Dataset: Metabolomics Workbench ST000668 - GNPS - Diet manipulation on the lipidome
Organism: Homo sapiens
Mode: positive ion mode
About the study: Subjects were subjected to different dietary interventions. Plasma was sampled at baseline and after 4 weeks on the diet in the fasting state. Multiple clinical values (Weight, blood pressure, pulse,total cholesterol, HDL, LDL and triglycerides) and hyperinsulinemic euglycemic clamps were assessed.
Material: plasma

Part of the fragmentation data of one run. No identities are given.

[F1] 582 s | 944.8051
faint: 927.7856, 899.7607, 896.7763, 810.7391, 757.6269, 631.5580, 625.5090, 623.4978, 617.5116, 615.4957, 603.5312, 599.4966, 578.5184, 543.4432, 521.4502, 519.4344, 287.2342, 184.0719
moderate: 810.5956, 767.6865, 760.5825, 752.6797, 627.5257, 607.5558, 606.5474, 605.5447
intense: 944.8185, 931.8000, 909.7828, 856.7089, 840.7003

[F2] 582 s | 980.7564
faint: 927.7869, 899.7556, 891.7761, 857.7146, 767.6898, 752.6754, 631.5623, 626.5141, 625.5134, 617.5145, 603.5306, 599.5001, 287.2359
moderate: 840.7008, 810.5942, 760.5795, 655.4899, 627.5309, 607.5523, 606.5507, 605.5449, 291.2293
intense: 980.7562, 963.7217, 944.8187, 931.7983, 909.7819, 856.7102

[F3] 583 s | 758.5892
faint: 726.5545, 726.5263, 495.4407, 475.3014, 436.3361, 370.3589, 363.1675
moderate: 537.4780, 509.4533, 492.3991, 481.4217, 467.4047, 453.3914, 391.2808, 149.0215
intense: 726.6567, 184.0723

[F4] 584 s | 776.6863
faint: 492.3982, 453.3906, 369.3450, 88.1129
moderate: 776.6826, 773.6471, 773.5956, 726.6534, 184.0723
intense: 758.5649

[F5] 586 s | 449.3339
faint: 237.0983, 219.0935, 209.0685, 205.0848, 176.0208, 167.0427, 149.0506
moderate: 237.0642, 237.0255, 219.0535, 195.0540, 177.0078, 176.9954
intense: 279.0914, 195.0156, 177.0403, 149.0232, 59.0628

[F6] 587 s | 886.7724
faint: 860.6733, 843.6989, 613.4757, 603.5251, 601.5192, 589.4782, 573.4850, 571.4699, 551.5004, 543.4393, 519.4393, 313.2714, 184.0720
moderate: 869.7163, 825.6949, 816.7056, 599.4990, 597.4832, 577.5155, 549.4854, 547.4680, 545.4521, 88.1130
intense: 860.7393, 857.7222, 842.7181, 575.4998

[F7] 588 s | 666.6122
faint: 391.3079, 386.3550, 368.3362, 205.1951, 145.1014
moderate: 391.2811, 371.3663, 370.3570, 369.3527, 301.1398, 279.1574, 209.0793, 191.0674, 167.0331
intense: 413.2653, 367.3340, 149.0221

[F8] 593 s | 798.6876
faint: 605.5455, 598.4832, 523.4668
moderate: 495.4376, 465.3890, 391.2809
intense: 766.6867, 577.5148, 549.4838, 521.4534, 493.4223, 467.4070

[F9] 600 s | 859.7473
faint: 809.6933, 758.5663, 571.4697, 549.4854, 263.2355, 184.0723
moderate: 844.7328, 827.7064, 601.5149, 573.4843, 545.4531, 59.0628
intense: 859.7442, 599.4993, 547.4686

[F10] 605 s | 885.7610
faint: 588.5025, 571.4667, 184.0734
moderate: 870.7452, 863.6851, 853.7198, 599.5000, 597.4830, 575.4985, 573.4836, 197.0798, 59.0627
intense: 885.7583, 880.7128

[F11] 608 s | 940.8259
faint: 852.6984, 629.5458
moderate: 88.1130
intense: 940.8216, 911.7722, 875.7012

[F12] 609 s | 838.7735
faint: 551.4984, 523.4703, 88.1136
moderate: 838.7736, 768.7010, 495.4377
intense: 835.7417, 799.6714

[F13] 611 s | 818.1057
faint: 780.1884
moderate: 565.5108, 551.5018, 495.4368, 481.4206, 478.3858, 184.0725
intense: 782.7170, 782.5588, 537.4849, 523.4672, 509.4511

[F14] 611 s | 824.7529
faint: 818.6465, 817.6989, 606.5367, 578.5071, 550.4739, 527.4799, 525.4661, 524.4697
moderate: 565.5123, 551.4907, 526.4747, 495.4342, 481.4199, 478.3840, 184.0730
intense: 824.7412, 782.7148, 782.5585, 537.4799, 523.4684, 509.4540

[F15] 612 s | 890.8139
faint: 577.5137
moderate: 88.1136
intense: 890.8066, 861.7564, 851.7024

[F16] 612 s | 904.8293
faint: 603.5283, 579.5278, 575.4963
moderate: 890.7167, 577.5136, 102.1286
intense: 904.8198, 890.8062, 861.7572, 851.7017

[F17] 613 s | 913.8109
faint: 890.7186, 577.5129
moderate: 861.7579, 59.0629
intense: 904.8174, 904.7311, 890.8062, 851.6970

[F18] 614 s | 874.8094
faint: 855.7336, 579.5209, 578.5177, 264.2394, 263.2354
moderate: 871.9609, 839.7324, 602.5185, 599.4978, 574.4877, 573.4830
intense: 857.7435, 603.5215, 601.5070, 600.5031, 577.5052, 576.5023, 575.4954

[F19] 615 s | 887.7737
faint: 884.2775, 874.7684, 857.7468, 786.5953, 614.8914, 613.8879, 612.8812, 603.5276, 602.5207, 601.5101, 600.4995, 597.4835, 590.5167, 585.4820, 582.8331, 581.8325, 580.8239, 577.5053, 576.5016, 575.4963, 563.4990, 561.4839
moderate: 885.2823, 867.7371, 866.8254, 599.4985, 589.5149, 587.4998, 59.0630
intense: 887.7744, 884.7620

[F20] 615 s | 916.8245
faint: 899.7585, 887.2922, 885.2791, 866.8277, 786.5914, 603.5297, 601.5138, 587.4963, 59.0628
moderate: 884.7623, 605.5462, 88.1136
intense: 916.8221, 887.7751

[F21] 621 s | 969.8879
faint: 966.7454, 956.7650, 956.7078, 939.8406, 599.5028
moderate: 939.7926, 903.7330, 89.1151
intense: 956.8522, 942.8378, 88.1126

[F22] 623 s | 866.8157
faint: 843.7368, 589.5139, 577.5165, 573.4857, 339.2892
moderate: 603.5298, 601.5160, 587.5002, 575.5019, 88.1136
intense: 866.8065, 860.7629, 563.5005, 561.4850

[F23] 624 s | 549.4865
moderate: 71.0909, 55.0564
intense: 149.1315, 121.1083, 57.0722

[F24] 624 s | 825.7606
faint: 580.5247, 550.4853, 526.4778, 524.4700, 265.2511, 239.2350
moderate: 605.5443, 579.5190, 552.4924, 551.4960, 525.4744, 521.4498
intense: 825.7572, 822.7455, 577.5146, 549.4836, 523.4683

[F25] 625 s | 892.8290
faint: 879.7238, 861.7741, 602.5276, 601.5194, 592.5306, 591.5191, 590.5179, 581.5242, 576.5078
moderate: 863.7658, 605.5278, 604.5211, 603.5233, 580.5250, 579.5173, 578.5087, 577.5085
intense: 892.8207, 889.7905, 878.7915, 853.7195, 88.1135

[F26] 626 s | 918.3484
faint: 915.3966, 892.8229, 889.7902, 878.7947, 88.1136
moderate: 906.7516, 614.8956, 612.8823
intense: 918.3428, 613.8865

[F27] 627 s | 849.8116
faint: 847.0442, 547.4681
moderate: 832.7399, 603.5304, 577.5148, 548.4711
intense: 604.5345, 578.5182, 576.5020, 575.4995, 552.5026, 551.4993, 550.4871, 549.4842

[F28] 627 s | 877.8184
faint: 874.9789, 842.7561, 606.5391, 605.5367, 265.2494, 263.2360
moderate: 860.7641
intense: 604.5268, 603.5238, 602.5200, 601.5142, 580.5264, 579.5226, 578.5148, 577.5100, 576.5042, 575.4989

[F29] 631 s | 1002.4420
faint: 945.3694, 916.3300
moderate: 959.3692, 102.1285
intense: 1002.4349, 958.8691, 944.8538

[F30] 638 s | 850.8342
faint: 848.0525, 833.7524, 824.7636, 579.5290, 579.0853, 575.6683, 239.2361
moderate: 605.5468, 549.4848
intense: 577.5138, 551.4984

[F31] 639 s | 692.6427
faint: 675.5928, 161.1313
moderate: 673.5857
intense: 371.3577, 370.3543, 369.3505

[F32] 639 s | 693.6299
faint: 675.5997, 673.5867, 161.1320, 147.1164
moderate: 693.6230, 372.3599
intense: 371.3570, 370.3535, 369.3496

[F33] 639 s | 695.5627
faint: 673.5828, 580.5333, 327.2258, 288.2767, 244.2134, 162.1355, 161.1323
moderate: 693.6241, 372.3584
intense: 695.5673, 692.6222, 371.3560, 370.3531, 369.3499

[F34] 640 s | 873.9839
faint: 786.5977, 695.6282, 693.4037, 675.6031, 673.5911, 673.5667, 577.5219, 576.5110, 575.5016, 327.2260, 288.2775, 286.2622, 259.2416, 248.2496, 245.2174, 244.2150, 219.2094, 216.1820, 175.1474
moderate: 693.6248, 601.5115, 580.5312, 372.3608, 327.2401
intense: 695.5671, 692.6201, 371.3553, 370.3535, 369.3495

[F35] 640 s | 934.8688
faint: 918.3490, 894.7457, 603.5324, 577.5106, 88.1126
moderate: 894.8371, 613.8865, 102.1278
intense: 934.8683, 917.8202, 881.7490

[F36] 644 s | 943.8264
faint: 885.7822, 629.5429, 577.5159, 265.2505
moderate: 943.8364, 902.8081, 605.5446
intense: 603.5303, 601.5139

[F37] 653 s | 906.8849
faint: 903.9218, 632.5629, 579.5233, 578.5179
moderate: 889.8057, 883.7646, 633.5754, 609.5677, 608.5651, 603.5305, 577.5145
intense: 607.5536, 606.5494, 605.5396, 604.5345

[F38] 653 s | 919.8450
faint: 889.8037, 619.5598, 579.5279, 578.5178, 59.0627
moderate: 633.5748, 632.5642, 620.5634, 609.5698, 608.5656, 603.5289, 577.5133
intense: 919.8404, 906.8338, 607.5540, 606.5489, 605.5394, 604.5345

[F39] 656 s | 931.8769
faint: 913.8091, 657.5763, 575.4985
moderate: 914.8132, 658.5809, 630.5491, 629.5449, 606.5491, 605.5446
intense: 634.5801, 633.5762, 632.5652, 631.5623, 604.5332, 603.5295, 602.5177, 601.5138

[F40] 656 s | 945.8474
faint: 930.8400, 914.8185, 630.5477, 629.5438
moderate: 945.8513, 634.5813, 633.5806, 631.5612, 604.5341, 603.5305, 602.5176, 601.5134
intense: 931.8453, 632.5646
